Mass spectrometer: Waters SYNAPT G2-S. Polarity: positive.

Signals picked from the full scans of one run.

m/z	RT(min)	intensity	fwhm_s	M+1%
279.093	0.41	1.1e4	43	22
228.978	0.55	1.4e4	33	6
213.001	0.56	1.0e4	36	18
209.060	0.78	1.0e4	36	-
161.030	0.90	1.1e4	39	-
223.049	0.92	7.3e3	38	-
131.002	0.93	1.6e4	38	-
362.925	1.12	1.3e5	5	6
838.834	1.12	1.3e5	4	14
430.912	1.12	1.3e5	5	7
906.821	1.12	1.2e5	4	15
770.847	1.12	1.1e5	4	13
702.860	1.12	1.1e5	4	-
974.808	1.12	9.3e4	4	16
1042.796	1.12	8.6e4	4	17
1110.782	1.12	8.1e4	4	17
566.886	1.12	7.3e4	4	9
1178.769	1.12	7.1e4	4	20
634.873	1.12	6.7e4	4	9
498.898	1.12	5.1e4	6	8
1008.801	1.12	5.1e4	4	-
940.814	1.12	4.8e4	4	-
1076.789	1.12	4.4e4	4	-
872.827	1.12	4.4e4	4	-
1144.775	1.12	4.1e4	4	-
294.938	1.12	2.6e4	5	-
804.840	1.12	2.4e4	4	-
1009.303	1.12	1.7e4	4	-
907.322	1.12	1.7e4	4	110
982.794	1.12	1.1e4	3	-
880.815	1.12	9.5e3	3	-
839.336	1.12	8.7e3	4	-
378.898	1.12	8.4e3	5	-
854.808	1.12	6.9e3	4	-
226.951	1.13	2.5e5	6	3
158.964	1.13	6.8e4	6	-
242.925	1.13	1.9e4	6	-
708.815	1.13	1.3e4	3	-
1045.773	1.13	1.1e4	3	-
1079.768	1.13	1.0e4	3	-
